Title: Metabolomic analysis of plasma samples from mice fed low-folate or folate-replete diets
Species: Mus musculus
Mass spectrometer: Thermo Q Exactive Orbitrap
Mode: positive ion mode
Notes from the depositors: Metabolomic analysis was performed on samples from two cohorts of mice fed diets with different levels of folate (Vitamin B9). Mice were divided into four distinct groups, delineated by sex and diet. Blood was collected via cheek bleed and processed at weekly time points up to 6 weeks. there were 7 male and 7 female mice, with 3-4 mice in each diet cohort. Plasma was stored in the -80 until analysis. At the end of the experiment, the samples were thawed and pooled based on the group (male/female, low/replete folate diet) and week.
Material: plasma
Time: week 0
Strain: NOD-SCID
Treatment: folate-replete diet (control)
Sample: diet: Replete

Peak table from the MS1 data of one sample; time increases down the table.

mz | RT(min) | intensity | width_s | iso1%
215.175 | 2.20 | 5.3e5 | 6 | -
265.180 | 2.20 | 5.2e5 | 7 | -
242.139 | 2.20 | 5.2e5 | 8 | -
163.112 | 2.20 | 4.9e5 | 6 | -
192.160 | 2.20 | 4.8e5 | 7 | -
274.165 | 2.20 | 4.6e5 | 9 | -
185.129 | 2.20 | 4.5e5 | 8 | -
81.070 | 2.20 | 4.4e5 | 9 | -
238.143 | 2.20 | 4.3e5 | 8 | -
269.138 | 2.20 | 4.3e5 | 3 | -
288.217 | 2.20 | 4.2e5 | 5 | -
369.275 | 2.20 | 4.0e5 | 8 | -
223.133 | 2.20 | 4.0e5 | 20 | -
242.175 | 2.20 | 3.9e5 | 6 | -
254.175 | 2.20 | 3.9e5 | 15 | -
299.196 | 2.20 | 3.8e5 | 15 | -
371.254 | 2.20 | 3.7e5 | 8 | -
165.091 | 2.20 | 3.5e5 | 28 | -
135.081 | 2.20 | 3.4e5 | 9 | -
911.478 | 2.20 | 3.4e5 | 9 | 120
131.086 | 2.20 | 3.2e5 | 24 | -
92.639 | 2.20 | 3.2e5 | 11 | -
205.086 | 2.20 | 2.9e5 | 22 | -
197.128 | 2.20 | 2.7e5 | 14 | -
823.958 | 2.20 | 2.6e5 | 9 | -
246.134 | 2.20 | 2.4e5 | 22 | -
636.555 | 2.20 | 2.1e5 | 19 | -
92.008 | 2.22 | 8.1e5 | 12 | -
260.149 | 2.22 | 7.3e5 | 12 | -
181.122 | 2.22 | 6.8e5 | 7 | -
189.114 | 2.22 | 6.3e5 | 10 | -
191.107 | 2.22 | 5.4e5 | 8 | -
345.202 | 2.22 | 3.9e5 | 6 | -
140.107 | 2.22 | 3.3e5 | 14 | -
92.007 | 2.22 | 3.0e5 | 11 | -
97.101 | 2.22 | 2.5e5 | 10 | -
143.107 | 2.24 | 3.8e5 | 13 | -
137.060 | 2.24 | 3.0e5 | 12 | -
179.107 | 2.24 | 2.9e5 | 21 | -
388.233 | 2.24 | 2.4e5 | 19 | -
621.314 | 2.26 | 4.1e5 | 14 | -
816.082 | 2.26 | 4.0e5 | 15 | -
621.063 | 2.26 | 2.3e5 | 7 | -
805.555 | 2.26 | 1.8e5 | 29 | -
172.097 | 2.30 | 7.3e5 | 20 | -
360.362 | 2.30 | 3.4e5 | 35 | -
212.176 | 2.30 | 1.6e5 | 91 | -
394.189 | 2.30 | 1.6e5 | 7 | -
212.149 | 2.32 | 6.8e5 | 12 | -
208.097 | 2.32 | 6.3e5 | 22 | -
176.128 | 2.32 | 4.0e5 | 12 | -
500.333 | 2.32 | 3.3e5 | 19 | -
251.139 | 2.32 | 1.7e5 | 34 | -
166.086 | 2.34 | 5.4e5 | 26 | -
842.401 | 2.34 | 2.6e5 | 14 | 120
333.334 | 2.34 | 2.0e5 | 32 | -
184.061 | 2.36 | 2.7e5 | 13 | -
157.142 | 2.36 | 2.3e5 | 39 | -
840.733 | 2.36 | 2.2e5 | 13 | -
90.066 | 2.36 | 2.0e5 | 8 | -
171.121 | 2.36 | 1.5e5 | 19 | -
80.049 | 2.36 | 1.4e5 | 29 | -
227.139 | 2.37 | 1.7e5 | 12 | -
126.091 | 2.37 | 1.6e5 | 7 | -
144.102 | 2.37 | 1.6e5 | 39 | -
746.604 | 2.37 | 1.3e5 | 15 | -
128.071 | 2.37 | 1.3e5 | 15 | -
150.121 | 2.37 | 1.3e5 | 18 | -
824.459 | 2.37 | 1.1e5 | 9 | -
224.126 | 2.39 | 4.3e5 | 39 | -
423.183 | 2.39 | 1.4e5 | 44 | -
816.701 | 2.39 | 1.2e5 | 29 | -
621.815 | 2.39 | 1.2e5 | 11 | -
190.086 | 2.39 | 1.1e5 | 12 | -
134.027 | 2.41 | 7.1e5 | 25 | -
212.085 | 2.41 | 3.3e5 | 15 | -
836.545 | 2.41 | 2.2e5 | 49 | -
705.581 | 2.41 | 2.1e5 | 26 | -
165.102 | 2.41 | 1.7e5 | 19 | -
89.729 | 2.41 | 1.6e5 | 7 | -
124.043 | 2.41 | 1.5e5 | 12 | -
210.113 | 2.41 | 1.2e5 | 12 | -
608.466 | 2.41 | 1.1e5 | 8 | -
206.140 | 2.41 | 1.1e5 | 6 | -
332.331 | 2.43 | 7.6e5 | 45 | -
166.123 | 2.43 | 4.4e5 | 41 | -
366.154 | 2.43 | 4.0e5 | 38 | -
129.091 | 2.43 | 3.0e5 | 18 | -
152.071 | 2.43 | 1.4e5 | 73 | -
106.065 | 2.43 | 1.3e5 | 8 | -
122.060 | 2.43 | 1.1e5 | 12 | -
271.060 | 2.45 | 3.0e5 | 16 | -
88.022 | 2.45 | 1.4e5 | 26 | -
130.032 | 2.45 | 1.1e5 | 11 | -
184.078 | 2.45 | 8.7e4 | 7 | -
174.113 | 2.47 | 6.1e5 | 39 | -
319.126 | 2.47 | 2.0e5 | 36 | -
864.576 | 2.47 | 1.8e5 | 38 | -
135.107 | 2.47 | 1.7e5 | 18 | -
161.096 | 2.47 | 1.3e5 | 116 | -
797.587 | 2.47 | 1.0e5 | 8 | -
166.053 | 2.47 | 1.0e5 | 7 | -
129.066 | 2.47 | 9.7e4 | 7 | -
121.101 | 2.49 | 4.3e5 | 45 | -
212.085 | 2.49 | 3.2e5 | 18 | -
83.085 | 2.49 | 1.4e5 | 24 | -
92.732 | 2.49 | 1.2e5 | 35 | -
146.118 | 2.51 | 8.1e5 | 18 | -
138.091 | 2.51 | 5.5e5 | 18 | -
260.186 | 2.51 | 4.3e5 | 34 | -
111.080 | 2.51 | 2.2e5 | 26 | -
758.639 | 2.51 | 2.0e5 | 13 | -
768.552 | 2.51 | 1.8e5 | 40 | -
217.155 | 2.51 | 1.5e5 | 27 | -
89.729 | 2.51 | 1.5e5 | 11 | -
297.154 | 2.51 | 1.3e5 | 12 | -
271.166 | 2.51 | 1.1e5 | 7 | -
139.112 | 2.53 | 7.7e5 | 41 | -
232.154 | 2.53 | 6.5e5 | 42 | -
181.026 | 2.53 | 3.3e5 | 14 | -
169.097 | 2.53 | 3.2e5 | 22 | -
634.539 | 2.53 | 1.1e5 | 19 | -
229.199 | 2.53 | 9.0e4 | 9 | -
304.300 | 2.55 | 1.3e5 | 11 | -
128.107 | 2.57 | 8.6e5 | 27 | -
224.041 | 2.57 | 2.6e5 | 21 | -
346.310 | 2.57 | 1.6e5 | 40 | -
200.085 | 2.57 | 1.3e5 | 11 | -
785.649 | 2.57 | 1.2e5 | 22 | -
76.039 | 2.59 | 4.2e5 | 25 | -
202.108 | 2.59 | 1.9e5 | 51 | -
173.078 | 2.59 | 1.2e5 | 8 | -
770.567 | 2.59 | 1.1e5 | 14 | -
899.788 | 2.59 | 1.1e5 | 18 | -
143.082 | 2.59 | 1.0e5 | 7 | -
100.076 | 2.61 | 7.2e5 | 28 | -
235.118 | 2.61 | 2.4e5 | 44 | -
110.071 | 2.61 | 1.2e5 | 14 | -
211.169 | 2.61 | 1.2e5 | 48 | -
187.097 | 2.63 | 3.6e5 | 40 | -
86.096 | 2.63 | 1.6e5 | 28 | -
733.556 | 2.63 | 1.3e5 | 19 | -
116.017 | 2.63 | 1.1e5 | 25 | -
126.091 | 2.65 | 1.2e5 | 18 | -
206.139 | 2.65 | 1.1e5 | 20 | -
308.222 | 2.65 | 1.1e5 | 7 | -
236.073 | 2.65 | 1.1e5 | 13 | -
285.076 | 2.67 | 6.6e5 | 15 | 21
152.100 | 2.67 | 6.5e5 | 18 | -
251.037 | 2.67 | 3.0e5 | 11 | -
86.951 | 2.67 | 2.3e5 | 6 | -
896.768 | 2.67 | 1.8e5 | 130 | -
294.243 | 2.67 | 1.4e5 | 9 | -
89.729 | 2.67 | 1.3e5 | 8 | -
93.070 | 2.67 | 1.2e5 | 9 | -
230.175 | 2.67 | 1.1e5 | 8 | -
602.348 | 2.67 | 9.3e4 | 6 | -
213.160 | 2.67 | 8.6e4 | 17 | -
139.076 | 2.69 | 3.5e5 | 20 | -
204.123 | 2.69 | 2.2e5 | 36 | -
73.076 | 2.69 | 2.0e5 | 13 | -
101.071 | 2.69 | 1.5e5 | 12 | -
211.108 | 2.69 | 1.3e5 | 34 | -
176.071 | 2.69 | 1.2e5 | 17 | -
175.148 | 2.69 | 1.2e5 | 21 | -
794.602 | 2.69 | 1.1e5 | 11 | -
193.159 | 2.69 | 1.1e5 | 37 | -
316.284 | 2.69 | 1.1e5 | 9 | -
173.129 | 2.71 | 8.3e5 | 18 | -
151.087 | 2.71 | 9.6e4 | 9 | -
156.102 | 2.73 | 7.6e5 | 27 | -
234.149 | 2.73 | 2.8e5 | 41 | -
169.086 | 2.73 | 2.5e5 | 42 | -
84.620 | 2.73 | 1.3e5 | 13 | -
254.137 | 2.73 | 1.3e5 | 21 | -
190.098 | 2.73 | 1.0e5 | 8 | -
253.191 | 2.73 | 8.9e4 | 12 | -
202.170 | 2.75 | 5.1e5 | 13 | -
91.054 | 2.75 | 3.1e5 | 34 | -
173.117 | 2.75 | 2.2e5 | 37 | -
758.496 | 2.75 | 1.5e5 | 17 | -
202.103 | 2.77 | 2.1e5 | 20 | -
920.769 | 2.77 | 9.3e4 | 19 | -
213.124 | 2.79 | 2.8e5 | 31 | -
202.166 | 2.79 | 1.9e5 | 13 | -
152.082 | 2.79 | 1.3e5 | 27 | -
155.126 | 2.79 | 9.3e4 | 24 | -
132.102 | 2.81 | 4.1e5 | 22 | -
85.076 | 2.81 | 3.4e5 | 13 | -
115.075 | 2.81 | 2.7e5 | 25 | -
195.102 | 2.81 | 1.9e5 | 40 | -
168.077 | 2.81 | 1.8e5 | 14 | -
183.113 | 2.81 | 1.5e5 | 17 | -
304.300 | 2.81 | 1.2e5 | 21 | -
276.144 | 2.81 | 1.2e5 | 9 | -
184.129 | 2.81 | 1.1e5 | 14 | -
208.155 | 2.83 | 2.1e5 | 32 | -
353.207 | 2.83 | 1.4e5 | 181 | -
897.772 | 2.83 | 1.3e5 | 19 | -
246.187 | 2.83 | 1.3e5 | 9 | -
229.118 | 2.83 | 1.0e5 | 7 | -
85.065 | 2.85 | 2.4e5 | 25 | -
174.055 | 2.85 | 1.6e5 | 7 | -
225.069 | 2.85 | 1.3e5 | 18 | -
197.117 | 2.85 | 1.2e5 | 28 | -
102.091 | 2.87 | 5.5e5 | 19 | -
92.007 | 2.87 | 1.4e5 | 30 | -
84.044 | 2.87 | 1.3e5 | 125 | -
154.123 | 2.89 | 7.0e5 | 41 | -
202.191 | 2.89 | 5.0e5 | 17 | -
203.178 | 2.89 | 2.3e5 | 19 | -
370.355 | 2.89 | 2.2e5 | 123 | -
160.043 | 2.89 | 1.9e5 | 13 | -
151.087 | 2.89 | 1.1e5 | 13 | -
448.217 | 2.90 | 1.4e5 | 9 | -
899.787 | 2.90 | 1.3e5 | 7 | -
185.092 | 2.90 | 1.0e5 | 15 | -
168.102 | 2.90 | 9.7e4 | 7 | -
204.187 | 2.92 | 3.3e5 | 7 | -
203.139 | 2.92 | 2.1e5 | 21 | -
173.137 | 2.92 | 1.7e5 | 45 | -
297.154 | 2.92 | 1.6e5 | 21 | -
130.050 | 2.92 | 1.3e5 | 14 | -
146.060 | 2.92 | 1.2e5 | 24 | -
126.091 | 2.92 | 9.8e4 | 8 | -
204.069 | 2.92 | 8.1e4 | 8 | -
182.118 | 2.94 | 7.6e5 | 39 | -
217.107 | 2.94 | 5.5e5 | 40 | -
251.103 | 2.94 | 3.9e5 | 26 | -
155.082 | 2.94 | 3.0e5 | 21 | -
91.971 | 2.94 | 1.3e5 | 17 | -
170.081 | 2.94 | 1.2e5 | 19 | -
147.081 | 2.94 | 1.1e5 | 8 | -
251.047 | 2.94 | 1.0e5 | 27 | -
203.128 | 2.94 | 9.2e4 | 14 | -
257.149 | 2.96 | 4.6e5 | 198 | -
212.085 | 2.96 | 3.4e5 | 69 | -
180.066 | 2.96 | 2.8e5 | 18 | -
173.081 | 2.96 | 2.8e5 | 32 | -
240.121 | 2.96 | 2.8e5 | 34 | -
175.087 | 2.96 | 2.3e5 | 30 | -
237.149 | 2.96 | 1.5e5 | 13 | -
816.083 | 2.96 | 1.5e5 | 20 | -
843.070 | 2.96 | 1.3e5 | 9 | -
97.065 | 2.96 | 1.3e5 | 17 | -
208.133 | 2.96 | 1.2e5 | 27 | -
249.153 | 2.96 | 1.1e5 | 11 | -
174.059 | 2.96 | 1.0e5 | 8 | -
816.417 | 2.96 | 1.0e5 | 9 | -
214.107 | 2.96 | 9.1e4 | 11 | -
144.066 | 2.98 | 5.0e5 | 25 | -
193.134 | 2.98 | 3.8e5 | 190 | -
402.212 | 2.98 | 3.7e5 | 15 | -
329.005 | 2.98 | 2.8e5 | 245 | -
105.034 | 2.98 | 1.9e5 | 19 | -
73.076 | 2.98 | 1.9e5 | 12 | -
135.107 | 2.98 | 1.8e5 | 37 | -
92.045 | 2.98 | 1.5e5 | 9 | -
139.087 | 2.98 | 9.8e4 | 13 | -
369.351 | 3.00 | 6.4e5 | 156 | -
192.069 | 3.00 | 4.1e5 | 18 | -
437.163 | 3.00 | 3.4e5 | 30 | -
157.170 | 3.00 | 3.4e5 | 44 | -
163.075 | 3.00 | 2.7e5 | 43 | -
314.181 | 3.00 | 2.6e5 | 21 | -
225.110 | 3.00 | 2.4e5 | 26 | -
836.411 | 3.00 | 2.3e5 | 20 | -
177.066 | 3.00 | 2.1e5 | 14 | -
180.102 | 3.00 | 2.0e5 | 58 | -
243.102 | 3.00 | 1.9e5 | 33 | -
83.049 | 3.00 | 1.9e5 | 39 | -
829.752 | 3.00 | 1.8e5 | 24 | -
124.053 | 3.00 | 1.8e5 | 13 | -
91.971 | 3.00 | 1.6e5 | 5 | -
163.112 | 3.00 | 1.5e5 | 17 | -
126.055 | 3.00 | 1.1e5 | 74 | -
91.075 | 3.00 | 1.0e5 | 26 | -
238.105 | 3.02 | 1.4e5 | 31 | -
842.736 | 3.02 | 1.3e5 | 19 | -
434.334 | 3.02 | 1.3e5 | 26 | -
251.000 | 3.02 | 1.0e5 | 21 | -
162.055 | 3.02 | 9.3e4 | 6 | -
127.050 | 3.04 | 3.5e5 | 18 | -
168.096 | 3.04 | 1.5e5 | 17 | -
358.234 | 3.04 | 1.4e5 | 25 | -
233.186 | 3.06 | 3.2e5 | 28 | -
170.110 | 3.06 | 3.1e5 | 11 | -
92.008 | 3.06 | 2.2e5 | 32 | -
228.123 | 3.06 | 2.0e5 | 20 | -
252.121 | 3.06 | 1.5e5 | 30 | -
181.097 | 3.06 | 1.4e5 | 34 | -
89.618 | 3.06 | 1.4e5 | 21 | -
252.100 | 3.06 | 1.2e5 | 17 | -
277.199 | 3.06 | 1.1e5 | 9 | -
168.066 | 3.06 | 7.8e4 | 11 | -
125.060 | 3.08 | 4.4e5 | 15 | -
150.059 | 3.08 | 3.1e5 | 17 | -
190.107 | 3.08 | 2.6e5 | 25 | -
81.070 | 3.08 | 2.2e5 | 33 | -
421.198 | 3.08 | 2.1e5 | 32 | -
186.076 | 3.08 | 1.9e5 | 14 | -
115.050 | 3.08 | 1.5e5 | 11 | -
84.508 | 3.08 | 1.4e5 | 20 | -
86.951 | 3.08 | 1.3e5 | 18 | -
515.352 | 3.08 | 1.3e5 | 18 | -
92.639 | 3.08 | 8.1e4 | 14 | -
142.086 | 3.10 | 8.1e5 | 17 | -
98.071 | 3.10 | 7.0e5 | 5 | -
86.060 | 3.10 | 5.6e5 | 21 | -
110.071 | 3.10 | 3.1e5 | 7 | -
229.097 | 3.10 | 2.1e5 | 17 | -
128.082 | 3.10 | 2.1e5 | 8 | -
200.084 | 3.10 | 1.6e5 | 19 | -
130.050 | 3.10 | 1.3e5 | 44 | -
229.118 | 3.10 | 1.1e5 | 96 | -
81.045 | 3.10 | 1.0e5 | 11 | -
269.090 | 3.10 | 9.2e4 | 9 | -
174.055 | 3.10 | 9.1e4 | 12 | -
248.149 | 3.12 | 7.3e5 | 26 | -
171.102 | 3.12 | 5.9e5 | 28 | -
154.098 | 3.12 | 5.0e5 | 14 | -
159.113 | 3.12 | 4.1e5 | 14 | -
101.071 | 3.12 | 3.2e5 | 6 | -
172.122 | 3.12 | 2.6e5 | 21 | -
97.076 | 3.12 | 2.2e5 | 7 | -
125.082 | 3.12 | 2.1e5 | 13 | -
137.060 | 3.12 | 1.8e5 | 17 | -
136.087 | 3.12 | 1.8e5 | 17 | -
205.097 | 3.12 | 1.6e5 | 21 | -
91.971 | 3.12 | 1.5e5 | 7 | -
840.733 | 3.12 | 1.3e5 | 44 | -
157.097 | 3.12 | 1.3e5 | 39 | -
114.066 | 3.12 | 1.3e5 | 26 | -
457.089 | 3.12 | 1.3e5 | 14 | -
97.040 | 3.12 | 1.1e5 | 120 | -
175.090 | 3.12 | 1.1e5 | 108 | -
141.066 | 3.12 | 1.1e5 | 14 | -
299.196 | 3.12 | 9.8e4 | 31 | -
420.332 | 3.12 | 9.4e4 | 50 | -
160.097 | 3.14 | 5.1e5 | 21 | -
514.349 | 3.14 | 4.4e5 | 20 | -
441.115 | 3.14 | 2.8e5 | 25 | -
621.063 | 3.14 | 2.1e5 | 17 | -
159.092 | 3.14 | 2.0e5 | 19 | -
122.060 | 3.14 | 1.4e5 | 19 | -
111.080 | 3.14 | 1.2e5 | 30 | -
920.768 | 3.14 | 1.1e5 | 8 | -
154.045 | 3.14 | 1.1e5 | 9 | -
144.129 | 3.14 | 9.4e4 | 21 | -
199.108 | 3.16 | 8.7e5 | 19 | -
170.176 | 3.16 | 2.2e5 | 26 | -
388.233 | 3.16 | 2.0e5 | 25 | -
212.178 | 3.16 | 1.4e5 | 30 | -
143.120 | 3.16 | 1.3e5 | 12 | -
142.167 | 3.16 | 8.0e4 | 11 | -
170.125 | 3.18 | 3.7e5 | 30 | -
201.102 | 3.18 | 3.6e5 | 15 | -
188.071 | 3.18 | 3.3e5 | 19 | -
239.175 | 3.18 | 2.9e5 | 19 | -
172.125 | 3.18 | 2.8e5 | 20 | -
842.402 | 3.18 | 2.5e5 | 19 | -
192.087 | 3.18 | 2.4e5 | 12 | -
93.070 | 3.18 | 1.7e5 | 30 | -
199.097 | 3.18 | 1.6e5 | 43 | -
441.224 | 3.18 | 1.6e5 | 26 | -
223.118 | 3.18 | 1.2e5 | 26 | -
92.083 | 3.18 | 8.3e4 | 58 | -
226.084 | 3.20 | 3.8e5 | 27 | -
170.060 | 3.20 | 1.9e5 | 11 | -
83.085 | 3.20 | 1.9e5 | 30 | -
91.971 | 3.20 | 1.6e5 | 9 | -
254.102 | 3.20 | 1.6e5 | 25 | -
92.046 | 3.20 | 1.4e5 | 17 | -
136.076 | 3.20 | 1.2e5 | 33 | -
212.015 | 3.20 | 1.1e5 | 11 | -
232.092 | 3.20 | 9.6e4 | 13 | -
830.565 | 3.20 | 8.5e4 | 8 | -
128.071 | 3.22 | 3.8e5 | 48 | -
291.191 | 3.22 | 2.7e5 | 31 | -
79.054 | 3.22 | 1.9e5 | 30 | -
397.230 | 3.22 | 1.2e5 | 15 | -
208.108 | 3.22 | 1.2e5 | 72 | -
104.071 | 3.24 | 8.9e5 | 124 | -
117.070 | 3.24 | 4.4e5 | 28 | -
97.101 | 3.24 | 3.5e5 | 28 | -
100.112 | 3.24 | 1.3e5 | 51 | -
140.071 | 3.24 | 1.3e5 | 56 | -
86.951 | 3.24 | 1.2e5 | 23 | -
801.618 | 3.24 | 9.9e4 | 20 | -
270.315 | 3.26 | 5.2e5 | 64 | 23
874.784 | 3.26 | 3.8e5 | 163 | -
178.053 | 3.26 | 2.3e5 | 18 | -
121.966 | 3.26 | 2.3e5 | 174 | -
374.217 | 3.26 | 2.1e5 | 69 | -
119.069 | 3.26 | 1.8e5 | 25 | -
142.117 | 3.26 | 1.8e5 | 19 | -
903.818 | 3.26 | 1.5e5 | 57 | -
123.048 | 3.26 | 1.1e5 | 7 | -
124.107 | 3.26 | 9.7e4 | 14 | -
788.668 | 3.26 | 7.3e4 | 11 | -
